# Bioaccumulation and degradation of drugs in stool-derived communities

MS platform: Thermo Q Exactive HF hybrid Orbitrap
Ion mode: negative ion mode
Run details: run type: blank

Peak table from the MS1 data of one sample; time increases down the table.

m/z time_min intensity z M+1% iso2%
387.203 0.42 2.5e5 - - -
349.151 0.42 2.5e5 - - -
403.161 0.42 2.5e5 - - -
155.107 0.42 2.4e5 - - -
359.135 0.42 2.4e5 - - -
226.995 0.42 2.4e5 - - -
405.177 0.42 2.3e5 - - -
247.119 0.42 2.3e5 - - -
377.146 0.42 2.3e5 - - -
112.985 0.42 2.6e7 1 2 -
68.995 0.42 2.6e6 - - -
126.904 0.42 1.6e6 - - -
459.280 0.42 1.4e6 1 32 -
243.160 0.42 9.4e5 - - -
144.991 0.42 9.1e5 - - -
255.088 0.42 7.7e5 - - -
317.161 0.42 7.6e5 - - -
235.926 0.42 7.3e5 - - -
229.144 0.42 7.0e5 - - -
277.184 0.42 6.8e5 - - -
135.970 0.42 6.6e5 - - -
249.153 0.42 6.4e5 - - -
127.000 0.42 5.6e5 - - -
159.007 0.42 5.4e5 - - -
176.997 0.42 5.3e5 - - -
291.200 0.42 5.0e5 - - -
173.093 0.42 4.9e5 - - -
305.161 0.42 4.9e5 - - -
243.087 0.42 4.7e5 - - -
92.995 0.42 3.8e5 - - -
257.176 0.42 3.7e5 - - -
305.216 0.42 3.4e5 - - -
259.155 0.42 3.4e5 - - -
247.082 0.42 3.4e5 - - -
375.203 0.42 3.1e5 - - -
311.169 0.42 3.1e5 - - -
363.203 0.42 2.7e5 - - -
325.185 0.42 2.4e5 - - -
317.197 0.42 2.4e5 - - -
190.928 0.43 5.7e6 1 3 -
146.938 0.43 3.9e6 - - -
336.859 0.43 7.7e5 - - -
102.948 0.43 6.7e5 - - -
188.933 0.43 3.1e5 - - -
144.943 0.43 2.5e5 - - -
173.926 0.45 3.0e5 - - -
128.035 0.45 1.3e6 - - -
94.994 0.45 8.5e5 - - -
130.943 0.45 6.5e5 - - -
207.918 0.45 2.5e5 - - -
61.987 0.46 2.1e6 - - -
127.076 0.46 1.3e6 1 16 -
115.920 0.46 1.1e6 - - -
187.861 0.46 5.8e5 - - -
257.819 0.46 4.8e5 - - -
255.822 0.46 4.6e5 - - -
189.858 0.46 3.1e5 - - -
197.808 0.46 3.0e5 - - -
274.986 0.46 3.0e5 - - -
214.880 0.46 2.7e5 - - -
195.810 0.46 2.5e5 - - -
193.090 0.47 2.1e6 - - -
116.928 0.47 1.5e6 - - -
263.114 0.47 3.3e5 - - -
421.187 0.47 3.2e5 1 27 -
141.055 0.47 2.8e5 - - -
201.077 0.48 3.6e6 1 9 -
171.066 0.48 2.1e6 1 8 -
129.055 0.48 2.1e6 1 6 -
183.066 0.48 3.4e5 - - -
140.985 0.48 3.4e5 - - -
316.997 0.48 2.4e5 - - -
130.087 0.48 2.0e6 1 7 -
145.086 0.48 1.6e6 1 8 -
125.060 0.48 9.3e5 - - -
169.050 0.48 8.3e5 - - -
213.077 0.48 6.4e5 - - -
229.144 0.48 6.0e5 - - -
217.108 0.48 4.2e5 1 13 -
225.077 0.48 2.5e5 - - -
153.055 0.48 2.4e5 - - -
141.091 0.48 2.3e5 - - -
169.086 0.49 5.2e5 - - -
115.039 0.49 4.5e5 - - -
127.039 0.50 1.2e6 1 6 -
113.060 0.50 9.3e5 1 5 -
157.050 0.50 8.7e5 - - -
229.108 0.50 1.0e6 1 13 -
215.129 0.50 4.5e5 1 14 -
201.040 0.50 3.7e5 - - -
131.071 0.51 6.6e5 - - -
203.092 0.51 3.8e5 - - -
137.024 0.51 2.9e5 - - -
215.092 0.53 2.5e6 1 10 -
201.113 0.53 2.0e6 1 9 -
151.039 0.53 4.3e5 - - -
273.098 0.53 3.2e5 - - -
189.076 0.53 2.9e5 - - -
159.066 0.53 1.1e7 1 7 1
143.071 0.53 7.0e6 1 8 -
117.055 0.53 3.2e6 1 5 -
187.097 0.53 1.0e6 1 11 -
129.018 0.53 3.8e5 - - -
175.061 0.53 2.8e5 - - -
332.991 0.53 2.4e5 - - -
112.985 0.54 1.1e7 - - -
97.065 0.54 9.6e6 1 6 -
101.024 0.54 3.1e6 1 4 -
68.995 0.54 1.1e6 - - -
215.001 0.54 6.4e5 - - -
319.140 0.54 3.3e5 - - -
258.991 0.54 3.1e5 - - -
347.135 0.54 3.0e5 - - -
185.062 0.54 3.0e5 - - -
241.989 0.54 2.7e5 1 25 -
273.171 0.54 2.7e5 - - -
229.072 0.54 2.3e5 - - -
187.061 0.55 1.3e6 1 12 -
61.987 0.55 7.9e5 - - -
173.081 0.55 2.0e6 1 8 -
129.019 0.55 1.6e6 - - -
115.003 0.56 8.2e5 1 5 -
331.178 0.56 2.7e5 - - -
146.938 0.57 3.0e6 - - -
249.153 0.57 3.4e5 - - -
421.187 0.57 3.4e5 1 21 -
127.076 0.57 2.3e5 - - -
103.039 0.58 6.3e5 1 7 -
157.086 0.58 2.7e5 - - -
255.129 0.60 2.3e6 1 11 5
103.039 0.60 1.1e6 1 4 -
245.103 0.61 1.2e6 1 11 -
68.995 0.61 8.6e5 - - -
203.056 0.61 3.6e5 1 10 -
99.044 0.62 2.7e5 - - -
386.841 0.62 2.8e5 - - -
180.899 0.63 2.9e5 - - -
231.124 0.63 2.5e5 - - -
240.911 0.65 3.8e5 - - -
112.985 0.66 8.2e6 - - -
145.050 0.67 1.4e6 1 8 -
115.920 0.67 5.4e5 - - -
61.987 0.68 2.1e6 - - -
189.858 0.68 7.7e5 - - -
207.918 0.68 4.5e5 - - -
241.899 0.69 3.4e5 - - -
258.916 0.69 2.8e5 - - -
157.050 0.69 1.1e6 1 8 -
187.861 0.70 1.3e6 1 3 -
214.880 0.70 1.1e6 - - -
216.877 0.70 3.3e5 - - -
112.985 0.70 1.0e7 - - -
68.995 0.72 1.1e6 - - -
193.090 0.72 2.7e6 1 9 5
89.024 0.72 6.9e5 - - -
189.076 0.72 2.6e5 - - -
197.808 0.74 2.4e5 - - -
131.034 0.75 3.2e6 1 16 -
94.994 0.75 9.3e5 - - -
318.984 0.75 2.6e5 - - -
277.184 0.75 2.4e5 - - -
112.985 0.75 1.2e7 - - -
131.034 0.76 8.3e6 1 6 -
209.004 0.76 2.5e5 - - -
87.044 0.77 3.9e5 - - -
184.079 0.77 2.5e5 - - -
94.994 0.78 8.6e5 - - -
191.019 0.78 5.9e5 - - -
161.045 0.78 2.8e5 - - -
345.921 0.78 5.8e5 1 11 29
308.955 0.78 5.5e5 1 9 65
297.075 0.78 5.2e5 1 12 -
324.010 0.78 4.1e5 1 26 -
183.082 0.79 1.2e8 1 10 1
367.172 0.79 1.0e7 1 19 3
139.092 0.79 2.6e6 1 10 -
329.013 0.79 1.6e6 1 16 -
389.154 0.79 1.2e6 1 18 -
605.182 0.79 8.1e5 1 23 8
283.007 0.79 7.6e5 1 12 -
219.059 0.79 7.4e5 1 13 35
343.924 0.79 5.2e5 - - -
457.068 0.79 5.0e5 1 19 31
366.166 0.79 4.8e5 - - -
184.079 0.79 3.3e5 1 17 23
246.078 0.79 2.3e5 1 28 -
182.076 0.80 2.7e6 - - -
467.097 0.80 1.2e6 1 25 7
329.140 0.80 2.8e5 - - -
370.016 0.80 2.5e5 - - -
87.008 0.80 6.0e5 - - -
217.108 0.80 3.1e5 - - -
112.985 0.81 1.0e7 - - -
91.003 0.81 3.7e6 - - -
145.050 0.81 2.7e6 1 8 -
61.987 0.81 1.7e6 - - -
231.087 0.81 5.4e5 1 12 -
127.039 0.81 5.1e5 - - -
130.087 0.82 1.3e6 - - -
227.089 0.82 1.2e6 1 10 -
226.093 0.82 3.0e5 - - -
323.077 0.82 2.5e5 - - -
251.070 0.82 6.1e5 - - -
183.130 0.84 2.3e5 - - -
112.985 0.85 9.1e6 - - -
68.995 0.85 8.1e5 - - -
167.034 0.85 5.6e5 1 9 -
205.014 0.85 4.4e5 - - -
123.044 0.85 3.9e5 - - -
105.016 0.86 5.2e5 - - -
135.010 0.86 4.8e5 - - -
89.004 0.86 3.7e5 - - -
104.020 0.86 2.7e5 - - -
115.920 0.87 5.8e5 - - -
204.017 0.87 3.0e5 - - -
138.987 0.87 2.3e5 - - -
173.045 0.88 2.0e6 - - -
160.935 0.88 2.7e5 - - -
61.987 0.89 9.9e5 - - -
146.938 0.89 2.1e6 - - -
115.920 0.91 7.4e5 - - -
146.938 0.95 1.9e6 - - -
115.920 0.95 8.6e5 - - -
143.034 0.99 4.5e5 1 7 -
117.018 0.99 2.5e6 1 4 -
112.985 1.00 8.6e6 - - -
112.985 1.11 8.9e6 - - -
61.987 1.11 9.0e5 - - -
68.995 1.11 8.9e5 - - -
94.994 1.11 5.1e5 - - -
146.938 1.18 1.6e6 - - -
255.822 1.19 3.7e5 - - -
103.003 1.22 9.0e5 - - -
112.985 1.22 8.6e6 - - -
91.003 1.22 3.2e6 - - -
146.938 1.22 1.6e6 - - -
115.920 1.22 9.8e5 - - -
115.920 1.25 9.9e5 - - -
146.938 1.26 1.6e6 - - -
146.938 1.30 1.5e6 - - -
257.819 1.33 3.9e5 - - -
100.933 1.35 1.1e6 - - -
146.938 1.35 1.4e6 - - -
144.923 1.38 6.4e5 - - -
140.985 1.39 3.2e5 - - -
146.938 1.40 1.4e6 - - -
100.933 1.42 1.1e6 - - -
112.985 1.46 9.9e6 - - -
91.003 1.49 3.3e6 - - -
113.006 1.49 2.5e5 - - -
68.995 1.50 1.2e6 - - -
311.169 1.51 2.3e5 1 24 -
91.003 1.51 3.0e6 - - -
146.938 1.51 1.6e6 - - -
112.985 1.53 1.2e7 - - -
291.200 1.53 3.2e5 - - -
277.184 1.55 4.0e5 - - -
91.003 1.57 3.1e6 - - -
146.938 1.59 1.9e6 - - -
112.985 1.62 1.1e7 - - -
146.938 1.62 2.0e6 - - -
61.987 1.63 1.1e6 - - -
68.995 1.63 1.1e6 - - -
89.024 1.64 3.1e5 - - -
140.985 1.65 2.9e5 - - -
146.938 1.66 2.1e6 - - -
207.918 1.66 2.3e5 - - -
214.880 1.67 2.4e5 - - -
146.938 1.69 2.1e6 - - -
112.985 1.71 1.1e7 - - -
91.003 1.71 3.5e6 - - -
61.987 1.71 1.2e6 - - -
140.985 1.73 3.0e5 - - -
240.911 1.73 6.1e5 - - -
89.024 1.73 2.9e5 - - -
112.985 1.76 9.9e6 - - -
173.045 1.76 1.2e6 1 8 -
68.995 1.76 1.0e6 - - -
146.938 1.78 1.9e6 - - -
94.994 1.78 8.4e5 - - -
68.995 1.82 9.3e5 - - -
146.938 1.83 1.9e6 - - -
161.045 1.84 1.1e6 1 7 -
112.985 1.88 8.9e6 - - -
146.938 1.88 1.8e6 - - -
68.995 1.88 8.4e5 - - -
146.938 1.95 1.8e6 - - -
112.985 1.96 9.5e6 - - -
140.985 1.97 3.3e5 - - -
386.841 1.98 4.3e5 - - -
112.985 2.00 9.3e6 - - -
160.841 2.00 1.9e6 - - -
116.071 2.01 5.6e5 - - -
112.985 2.02 9.7e6 - - -
146.938 2.02 1.7e6 - - -
160.841 2.06 1.8e6 - - -
116.071 2.07 5.8e5 - - -
68.995 2.07 9.5e5 - - -
160.841 2.08 2.3e6 - - -
118.050 2.11 2.7e5 - - -
61.987 2.11 1.2e6 - - -
258.916 2.11 3.4e5 - - -
160.841 2.13 3.1e6 - - -
130.087 2.13 1.3e6 - - -
94.994 2.13 2.9e5 - - -
112.985 2.14 9.3e6 - - -
61.987 2.15 1.3e6 - - -
112.985 2.16 9.4e6 - - -
140.985 2.17 2.8e5 - - -
61.987 2.19 1.2e6 - - -
160.805 2.19 4.3e5 - - -
315.833 2.20 5.3e5 1 12 -
127.025 2.20 2.3e5 - - -
91.003 2.21 4.4e6 - - -
94.924 2.21 5.2e5 - - -
130.087 2.22 1.6e6 - - -
92.927 2.22 1.0e6 - - -
256.822 2.22 5.5e5 1 20 92
253.827 2.22 4.6e5 - - -
221.842 2.22 3.6e5 - - -
297.869 2.22 2.7e5 - - -
160.841 2.22 3.7e7 - - -
162.838 2.22 3.5e7 1 3 32
197.808 2.22 2.0e7 1 2 47
195.811 2.22 1.6e7 - - -
255.822 2.22 7.8e6 - - -
257.819 2.22 7.5e6 - - -
259.816 2.22 2.7e6 - - -
201.802 2.22 1.8e6 - - -
166.832 2.22 1.2e6 - - -
161.842 2.22 1.1e6 - - -
193.815 2.22 1.0e6 - - -
205.839 2.22 5.0e5 - - -
207.836 2.22 4.9e5 - - -
261.813 2.22 3.6e5 - - -
196.811 2.22 3.2e5 - - -
164.071 2.23 7.7e5 - - -
116.071 2.23 6.7e5 1 8 -
219.845 2.23 5.1e5 - - -
148.043 2.23 2.3e5 - - -
158.846 2.24 2.3e6 - - -
130.087 2.24 1.4e6 - - -
128.035 2.24 1.3e6 - - -
118.050 2.24 3.7e5 - - -
317.830 2.24 3.8e5 - - -
187.861 2.25 5.7e6 1 2 58
170.870 2.25 1.4e6 - - -
172.867 2.25 9.1e5 - - -
126.880 2.25 8.1e5 - - -
238.858 2.25 7.5e5 - - -
191.855 2.25 5.4e5 - - -
162.878 2.25 5.1e5 - - -
141.867 2.25 5.1e5 - - -
240.855 2.25 5.1e5 - - -
128.877 2.25 4.8e5 - - -
185.865 2.25 3.2e5 - - -
143.864 2.25 3.1e5 - - -
214.880 2.26 2.3e5 - - -
68.995 2.26 9.2e5 - - -
112.985 2.28 9.6e6 - - -
61.987 2.28 1.5e6 - - -
240.911 2.28 5.9e5 - - -
208.114 2.28 9.9e5 1 12 -
91.003 2.29 3.8e6 - - -
354.044 2.29 9.8e5 1 15 7
344.016 2.29 2.8e5 - - -
276.102 2.29 2.7e5 - - -
68.995 2.30 1.0e6 - - -
126.880 2.33 5.7e5 1 4 -
160.841 2.34 5.4e6 - - -
136.909 2.35 5.6e5 - - -
330.807 2.35 2.7e5 - - -
180.899 2.36 1.0e6 - - -
376.813 2.36 4.2e5 1 16 42
182.896 2.36 3.6e5 - - -
386.841 2.38 1.4e6 - - -
340.836 2.38 6.6e5 1 14 6
336.859 2.38 3.8e5 - - -
190.928 2.40 4.7e6 1 3 1
146.938 2.40 3.0e6 1 2 -
102.948 2.40 5.5e5 - - -
128.035 2.41 1.4e6 - - -
112.985 2.41 9.6e6 - - -
188.933 2.41 2.9e5 - - -
408.823 2.41 2.8e5 1 16 -
61.987 2.43 2.4e6 - - -
119.034 2.43 8.2e5 1 5 -
116.928 2.43 5.4e5 - - -
286.951 2.43 3.9e5 - - -
172.957 2.43 9.1e5 - - -
208.934 2.43 8.7e5 - - -
210.931 2.43 3.7e5 - - -
218.963 2.43 3.7e5 - - -
96.969 2.43 3.3e5 - - -
302.024 2.44 1.7e6 1 9 6
68.995 2.44 1.1e6 - - -
132.867 2.44 7.6e5 - - -
134.864 2.44 5.2e5 - - -
291.996 2.44 4.3e5 - - -
156.093 2.44 4.3e5 - - -
